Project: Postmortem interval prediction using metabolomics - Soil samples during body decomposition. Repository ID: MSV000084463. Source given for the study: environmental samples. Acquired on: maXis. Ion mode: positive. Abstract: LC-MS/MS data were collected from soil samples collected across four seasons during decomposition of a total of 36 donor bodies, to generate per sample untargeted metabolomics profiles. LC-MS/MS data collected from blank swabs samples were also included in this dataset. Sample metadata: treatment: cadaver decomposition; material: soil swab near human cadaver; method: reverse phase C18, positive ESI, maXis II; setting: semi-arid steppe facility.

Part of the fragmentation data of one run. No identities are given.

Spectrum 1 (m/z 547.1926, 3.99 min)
191.095 4 / 198.822 3 / 227.120 3 / 233.085 15 / 261.100 3 / 309.101 3 / 324.094 3 / 337.105 100 / 338.099 20 / 347.125 3 / 365.140 3 / 386.101 3 / 439.079 3 / 500.230 3 / 512.277 3 / 538.495 4 / 545.214 5 / 545.256 4

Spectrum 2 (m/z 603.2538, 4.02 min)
260.100 2 / 261.113 25 / 262.118 4 / 363.183 3 / 365.057 5 / 365.134 100 / 366.083 4 / 366.140 26 / 366.197 2 / 367.141 5

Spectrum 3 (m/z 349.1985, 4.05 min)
99.050 3 / 111.080 4 / 151.143 2 / 160.993 3 / 162.061 2 / 163.076 4 / 173.128 2 / 175.071 4 / 181.055 3 / 183.078 2 / 209.126 2 / 277.314 2 / 293.180 4 / 301.072 3 / 333.205 3 / 347.146 4 / 347.172 4 / 349.198 100

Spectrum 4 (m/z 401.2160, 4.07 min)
82.078 40 / 106.047 32 / 111.081 37 / 116.083 44 / 125.097 83 / 126.080 40 / 129.084 42 / 171.093 48 / 209.120 34 / 213.114 61 / 227.130 56 / 229.098 36 / 253.111 34 / 263.167 39 / 285.079 39 / 321.201 38 / 347.169 40 / 399.312 100

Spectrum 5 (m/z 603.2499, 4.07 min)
227.111 2 / 261.106 34 / 262.099 4 / 262.124 3 / 363.187 5 / 365.133 100 / 365.189 3 / 366.138 27 / 367.141 4 / 367.195 2 / 583.311 2

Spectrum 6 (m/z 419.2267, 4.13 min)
97.082 16 / 126.096 17 / 157.086 22 / 175.091 16 / 189.113 39 / 213.113 49 / 227.124 59 / 228.132 33 / 231.094 19 / 231.117 40 / 241.149 22 / 245.140 62 / 261.110 25 / 383.212 21 / 384.197 19 / 401.220 100 / 402.220 18 / 417.223 25

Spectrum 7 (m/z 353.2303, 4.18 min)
175.112 4 / 187.075 3 / 219.099 3 / 224.162 3 / 231.020 3 / 237.124 4 / 239.130 3 / 267.057 3 / 271.160 6 / 283.126 4 / 289.185 3 / 293.143 3 / 315.128 3 / 319.100 3 / 334.170 5 / 351.106 3 / 351.219 13 / 353.229 100

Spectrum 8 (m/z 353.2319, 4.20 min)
101.059 19 / 145.097 31 / 182.068 22 / 183.101 19 / 185.172 21 / 193.037 26 / 195.102 19 / 199.086 20 / 203.148 19 / 235.137 24 / 263.051 22 / 295.120 25 / 305.188 32 / 319.171 48 / 333.164 45 / 344.093 19 / 351.166 30 / 351.204 100

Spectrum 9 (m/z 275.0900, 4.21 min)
91.051 11 / 95.086 8 / 147.113 9 / 185.146 3 / 233.045 6 / 239.168 7 / 253.092 6 / 256.091 8 / 258.130 5 / 258.177 9 / 259.151 13 / 259.244 2 / 275.089 100

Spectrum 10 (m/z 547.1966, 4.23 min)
93.073 4 / 166.057 3 / 177.052 3 / 233.078 11 / 249.148 3 / 250.156 3 / 283.124 3 / 290.118 3 / 337.045 11 / 337.105 100 / 338.107 19 / 339.108 5 / 373.167 3 / 378.107 3 / 451.308 3 / 531.246 3 / 545.230 3 / 545.339 3

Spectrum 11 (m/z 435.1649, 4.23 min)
124.084 2 / 135.081 3 / 194.080 3 / 207.084 3 / 215.184 3 / 233.077 6 / 235.124 4 / 244.094 3 / 245.081 3 / 263.098 3 / 293.114 3 / 365.121 4 / 417.239 3 / 430.460 3 / 433.142 3 / 433.182 8 / 433.226 23 / 435.162 100

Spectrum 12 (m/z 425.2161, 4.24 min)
106.044 11 / 183.053 11 / 202.051 11 / 213.082 10 / 223.141 9 / 227.053 12 / 243.172 9 / 249.177 10 / 265.149 16 / 288.129 11 / 333.090 12 / 406.208 10 / 409.222 12 / 409.264 11 / 419.143 9 / 423.204 24 / 423.232 33 / 425.215 100

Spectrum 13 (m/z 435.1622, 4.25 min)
116.986 7 / 125.091 10 / 137.058 7 / 171.110 8 / 175.108 14 / 197.148 7 / 227.076 9 / 227.128 11 / 235.133 15 / 245.118 8 / 245.139 8 / 246.140 10 / 261.153 7 / 332.056 9 / 377.158 8 / 415.235 10 / 433.224 35 / 435.159 100

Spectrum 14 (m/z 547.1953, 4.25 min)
99.080 4 / 170.191 4 / 191.065 4 / 225.089 3 / 233.080 18 / 258.068 3 / 307.108 3 / 337.104 100 / 338.108 20 / 339.049 3 / 339.095 4 / 361.144 3 / 365.130 4 / 366.130 3 / 375.183 4 / 395.180 3 / 509.288 4 / 529.295 4

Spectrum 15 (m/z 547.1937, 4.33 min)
118.087 4 / 177.156 3 / 180.098 3 / 195.104 4 / 209.002 3 / 228.092 3 / 233.072 29 / 234.074 4 / 305.177 3 / 306.183 3 / 312.170 3 / 336.100 3 / 337.036 8 / 337.101 100 / 338.041 4 / 338.107 18 / 339.120 5 / 545.262 3

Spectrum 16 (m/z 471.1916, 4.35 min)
91.054 14 / 137.065 13 / 162.082 13 / 189.094 15 / 209.043 19 / 227.063 21 / 227.116 16 / 233.078 26 / 253.071 13 / 261.102 32 / 262.116 27 / 263.078 24 / 264.086 16 / 301.097 25 / 309.114 16 / 451.217 14 / 469.215 17 / 471.194 100

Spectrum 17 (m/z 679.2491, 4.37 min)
337.105 47 / 338.104 9 / 363.178 2 / 365.137 100 / 366.137 15 / 367.145 4

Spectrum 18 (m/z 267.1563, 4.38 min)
148.106 7 / 149.057 11 / 166.130 6 / 220.178 8 / 230.203 7 / 231.143 6 / 231.172 4 / 232.118 10 / 233.130 7 / 251.093 9 / 251.176 9 / 263.068 13 / 267.154 100

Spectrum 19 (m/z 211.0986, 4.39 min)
105.033 32 / 105.060 6 / 107.033 7 / 123.050 7 / 149.060 100 / 150.069 5 / 166.001 4 / 170.988 3 / 175.149 5 / 181.019 5 / 193.102 5 / 193.117 7 / 193.157 5 / 211.101 10

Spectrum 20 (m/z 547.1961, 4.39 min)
125.100 3 / 201.156 3 / 229.124 3 / 233.084 4 / 245.137 3 / 253.024 3 / 287.091 3 / 333.179 4 / 335.195 5 / 337.106 100 / 338.110 13 / 339.119 3 / 431.226 3 / 526.346 3 / 527.294 3 / 533.316 3 / 545.281 4 / 545.333 4

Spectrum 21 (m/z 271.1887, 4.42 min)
111.118 10 / 123.084 7 / 124.115 10 / 139.153 13 / 147.046 5 / 179.144 10 / 181.042 2 / 210.189 6 / 233.076 8 / 235.196 6 / 249.067 4 / 253.156 7 / 253.191 7 / 255.165 8 / 257.094 9 / 261.010 5 / 271.186 100

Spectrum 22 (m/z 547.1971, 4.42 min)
206.092 3 / 228.125 3 / 233.080 23 / 234.079 5 / 235.140 2 / 252.135 3 / 261.117 4 / 289.144 4 / 321.928 2 / 335.176 5 / 337.104 100 / 338.109 28 / 349.161 3 / 365.154 3 / 513.224 4 / 531.290 3 / 545.271 4 / 545.304 5

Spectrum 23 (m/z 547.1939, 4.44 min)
122.073 4 / 222.100 3 / 233.076 18 / 234.083 3 / 268.214 4 / 322.057 4 / 337.103 100 / 338.016 4 / 338.092 12 / 338.112 15 / 339.117 7 / 366.145 4 / 468.312 4 / 529.290 4 / 531.286 4 / 544.359 5 / 545.242 3 / 545.295 5

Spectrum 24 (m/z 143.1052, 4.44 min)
91.053 100 / 115.943 52 / 125.100 65

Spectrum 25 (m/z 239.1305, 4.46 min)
97.061 26 / 105.034 91 / 106.033 24 / 111.048 24 / 117.092 38 / 136.077 35 / 163.032 28 / 163.077 100 / 164.082 18 / 175.147 27 / 181.099 29 / 193.169 32 / 213.184 24 / 214.980 26 / 233.089 38 / 239.133 54

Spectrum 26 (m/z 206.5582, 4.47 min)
91.053 21 / 97.992 38 / 105.034 100 / 106.017 28 / 121.107 25 / 155.059 25 / 162.005 38 / 162.105 13 / 167.036 36 / 174.021 23 / 189.091 17 / 193.011 23 / 203.067 30

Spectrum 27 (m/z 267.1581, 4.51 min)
93.071 8 / 107.089 12 / 123.081 10 / 123.104 10 / 149.100 11 / 155.119 14 / 157.074 10 / 175.113 7 / 207.127 7 / 217.083 14 / 223.167 10 / 233.114 7 / 249.126 7 / 249.154 12 / 249.230 12 / 265.232 10 / 267.154 100

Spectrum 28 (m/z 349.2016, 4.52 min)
111.080 76 / 139.076 81 / 163.074 75 / 171.121 75 / 173.113 67 / 181.069 100 / 228.021 55 / 245.085 56 / 259.201 48 / 285.170 71 / 287.131 56 / 295.204 51 / 303.219 87 / 304.166 87 / 315.152 67 / 330.243 49 / 347.132 52 / 347.154 99

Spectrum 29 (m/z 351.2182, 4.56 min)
100.049 18 / 147.052 16 / 149.057 18 / 163.108 13 / 223.131 17 / 225.115 13 / 233.123 18 / 264.080 12 / 285.069 13 / 289.204 12 / 294.118 17 / 311.190 12 / 315.160 14 / 333.209 13 / 334.178 19 / 335.136 13 / 349.192 80 / 351.213 100

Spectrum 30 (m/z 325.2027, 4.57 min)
123.024 43 / 154.085 43 / 177.094 51 / 182.082 66 / 210.117 41 / 221.152 46 / 225.015 53 / 234.124 49 / 239.040 47 / 256.235 42 / 261.183 51 / 265.242 64 / 285.208 41 / 306.115 45 / 307.176 64 / 309.193 42 / 313.100 57 / 323.144 100

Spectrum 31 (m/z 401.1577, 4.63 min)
160.998 17 / 164.062 20 / 175.115 29 / 189.118 25 / 201.092 24 / 203.076 18 / 209.093 19 / 215.027 17 / 255.114 17 / 365.234 24 / 366.253 17 / 383.247 19 / 384.226 17 / 390.096 16 / 399.238 29 / 399.273 33 / 399.306 35 / 401.155 100

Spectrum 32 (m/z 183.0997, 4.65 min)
111.051 84 / 113.954 72 / 122.105 83 / 125.055 58 / 141.921 63 / 141.963 100 / 159.959 56 / 165.086 72 / 179.025 69

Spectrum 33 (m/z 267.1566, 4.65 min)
153.070 43 / 157.013 55 / 169.101 77 / 203.113 46 / 222.158 68 / 225.213 20 / 234.130 53 / 240.197 65 / 249.177 100 / 251.159 35

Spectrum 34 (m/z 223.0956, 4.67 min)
105.034 27 / 105.061 8 / 109.068 24 / 149.019 63 / 155.136 21 / 177.060 100 / 178.060 27 / 200.019 24 / 207.103 17

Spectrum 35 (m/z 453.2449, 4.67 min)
147.116 8 / 209.108 19 / 212.139 9 / 227.099 10 / 228.132 13 / 233.052 12 / 245.144 8 / 265.151 9 / 266.155 8 / 269.202 9 / 282.069 9 / 313.188 8 / 339.017 10 / 433.191 10 / 437.281 12 / 451.226 17 / 451.270 36 / 453.244 100

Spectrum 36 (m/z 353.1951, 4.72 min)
107.097 48 / 160.984 58 / 189.096 49 / 201.149 41 / 207.158 48 / 217.160 41 / 239.128 48 / 242.992 45 / 261.102 48 / 275.065 48 / 299.192 52 / 313.211 41 / 319.181 46 / 333.219 65 / 335.148 44 / 335.195 54 / 351.194 74 / 351.223 100

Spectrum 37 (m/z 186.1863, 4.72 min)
116.109 10 / 167.050 9 / 169.044 8 / 186.187 100

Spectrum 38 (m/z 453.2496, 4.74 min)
135.112 6 / 175.117 4 / 191.148 5 / 228.135 6 / 245.076 7 / 257.102 4 / 277.140 4 / 292.158 5 / 328.164 5 / 337.985 5 / 393.349 5 / 398.234 5 / 433.272 5 / 433.328 5 / 434.255 5 / 451.217 13 / 451.267 23 / 453.246 100

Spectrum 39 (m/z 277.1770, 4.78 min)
176.108 100 / 180.979 63 / 203.135 36 / 217.154 98 / 275.123 63 / 275.289 93

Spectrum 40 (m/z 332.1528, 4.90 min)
105.035 12 / 109.103 7 / 127.102 6 / 127.853 6 / 139.069 6 / 143.079 5 / 149.061 100 / 150.063 7 / 159.067 8 / 171.098 8 / 177.128 6 / 195.145 6 / 209.073 7 / 266.232 7 / 275.105 8 / 279.233 9 / 297.235 17 / 315.236 7

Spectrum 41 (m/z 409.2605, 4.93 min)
107.090 77 / 139.113 48 / 163.070 37 / 179.144 73 / 183.134 45 / 197.129 38 / 209.118 62 / 229.148 34 / 251.129 38 / 272.179 42 / 321.240 36 / 371.182 37 / 385.162 75 / 385.188 43 / 391.134 35 / 393.247 56 / 407.188 100 / 407.269 84

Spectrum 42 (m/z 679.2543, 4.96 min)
337.104 42 / 338.102 11 / 364.226 2 / 365.133 100 / 366.136 21 / 367.151 2 / 641.352 2 / 676.296 3 / 677.322 3

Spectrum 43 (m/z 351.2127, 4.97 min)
99.047 14 / 123.105 18 / 151.079 13 / 169.166 13 / 231.160 12 / 233.114 11 / 238.125 14 / 249.090 12 / 264.126 12 / 267.156 14 / 291.110 14 / 291.197 15 / 303.155 12 / 309.937 11 / 333.213 11 / 349.167 25 / 349.209 28 / 351.217 100

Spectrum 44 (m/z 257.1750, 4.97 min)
95.082 19 / 97.067 34 / 123.076 16 / 126.104 23 / 141.093 100 / 142.102 17 / 143.826 5 / 163.077 18 / 173.138 18 / 212.183 27 / 235.070 18 / 239.091 20 / 239.157 22 / 240.117 18 / 245.059 22 / 249.068 17 / 255.226 23 / 257.174 22

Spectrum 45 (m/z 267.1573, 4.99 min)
121.104 10 / 139.118 13 / 151.108 12 / 178.085 7 / 181.010 14 / 185.973 6 / 209.071 19 / 224.129 12 / 267.155 100

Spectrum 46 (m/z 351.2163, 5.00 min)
133.085 38 / 165.130 50 / 175.140 39 / 184.119 50 / 194.157 38 / 209.123 36 / 224.140 37 / 251.075 40 / 275.252 38 / 285.098 37 / 294.172 41 / 309.073 41 / 324.191 40 / 335.213 49 / 349.131 41 / 349.169 48 / 349.205 100 / 349.253 47

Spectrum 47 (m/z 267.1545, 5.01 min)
80.024 16 / 109.099 12 / 112.093 13 / 171.078 15 / 206.148 9 / 223.209 11 / 227.045 15 / 245.030 6 / 247.171 10 / 249.120 12 / 249.165 17 / 250.151 15 / 250.180 8 / 251.112 13 / 251.166 12 / 265.263 11 / 267.157 100

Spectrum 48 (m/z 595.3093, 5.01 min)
257.194 22 / 266.054 22 / 279.152 70 / 283.142 24 / 307.092 23 / 337.071 36 / 337.107 100 / 338.086 28 / 348.189 21 / 351.183 48 / 425.153 25 / 431.190 23 / 435.190 28 / 446.299 26 / 477.286 22 / 592.406 40 / 593.326 95 / 593.414 21

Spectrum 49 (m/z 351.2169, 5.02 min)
123.045 11 / 169.086 10 / 173.134 13 / 192.107 15 / 212.075 12 / 220.102 13 / 245.994 10 / 247.127 11 / 265.138 11 / 269.098 13 / 277.199 11 / 285.108 11 / 295.142 10 / 333.206 11 / 333.303 10 / 349.152 18 / 349.189 49 / 351.212 100

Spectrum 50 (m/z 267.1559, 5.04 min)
95.088 10 / 109.104 12 / 142.083 15 / 179.122 4 / 193.088 10 / 206.202 2 / 213.112 12 / 224.131 11 / 248.147 10 / 249.145 25 / 250.148 6 / 251.201 43 / 265.268 9 / 267.152 100

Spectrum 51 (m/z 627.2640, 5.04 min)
213.110 58 / 227.057 49 / 227.106 32 / 245.060 90 / 245.132 30 / 283.082 34 / 315.191 34 / 337.108 48 / 357.013 29 / 357.122 30 / 439.173 100 / 453.181 63 / 457.142 33 / 457.180 47 / 471.191 35 / 625.239 34 / 625.322 62 / 625.356 48

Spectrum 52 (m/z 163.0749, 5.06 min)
105.032 96 / 106.027 25 / 123.046 20 / 163.073 100

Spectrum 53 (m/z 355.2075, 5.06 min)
113.062 45 / 121.094 50 / 179.050 62 / 183.144 59 / 197.116 44 / 205.098 45 / 249.110 42 / 255.073 51 / 273.062 45 / 279.235 56 / 285.099 47 / 285.156 50 / 291.231 44 / 319.180 73 / 337.211 56 / 339.214 57 / 353.221 91 / 353.272 100

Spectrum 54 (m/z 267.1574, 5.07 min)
90.941 2 / 110.112 7 / 111.078 7 / 123.082 9 / 161.090 6 / 197.027 9 / 207.200 6 / 231.169 6 / 251.009 5 / 251.154 8 / 251.177 7 / 251.205 5 / 265.137 5 / 267.158 100

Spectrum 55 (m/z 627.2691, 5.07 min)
125.093 25 / 227.131 60 / 231.050 19 / 245.048 19 / 251.177 19 / 254.170 17 / 267.214 18 / 317.213 19 / 337.117 35 / 338.101 30 / 391.217 23 / 608.283 19 / 624.257 28 / 624.284 31 / 624.317 43 / 625.302 29 / 625.351 38 / 627.275 100

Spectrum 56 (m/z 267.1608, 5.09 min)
83.074 9 / 85.068 17 / 94.073 14 / 121.069 9 / 124.079 12 / 141.085 9 / 171.122 11 / 181.099 14 / 193.987 15 / 205.177 11 / 209.134 10 / 218.086 9 / 246.068 13 / 246.807 15 / 249.138 10 / 250.154 13 / 251.211 8 / 267.162 100

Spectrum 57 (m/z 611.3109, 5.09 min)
167.113 29 / 211.083 31 / 267.164 37 / 271.121 39 / 305.107 31 / 337.065 47 / 337.105 52 / 365.125 71 / 385.195 32 / 405.225 29 / 415.188 29 / 423.103 38 / 423.201 48 / 545.292 31 / 594.313 29 / 608.235 39 / 609.306 100 / 609.412 29

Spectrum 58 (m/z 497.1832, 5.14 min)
209.047 59 / 209.111 53 / 234.092 56 / 234.120 68 / 253.190 55 / 261.052 67 / 261.100 100 / 277.078 71 / 306.185 62 / 337.115 83 / 338.111 60 / 454.264 55 / 463.283 74 / 478.203 56 / 479.306 66 / 494.271 67 / 495.245 85 / 495.304 66

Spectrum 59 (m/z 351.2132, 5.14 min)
101.062 12 / 117.092 16 / 175.115 14 / 181.083 12 / 197.080 15 / 205.082 15 / 219.139 16 / 224.085 16 / 233.061 15 / 263.210 11 / 308.141 17 / 327.143 16 / 329.327 16 / 331.191 14 / 334.211 13 / 349.213 25 / 349.244 22 / 351.216 100

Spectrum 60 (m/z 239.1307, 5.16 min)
95.079 38 / 105.009 23 / 105.036 19 / 111.043 20 / 121.103 24 / 163.078 100 / 173.129 19 / 179.145 21 / 207.071 21 / 221.194 14
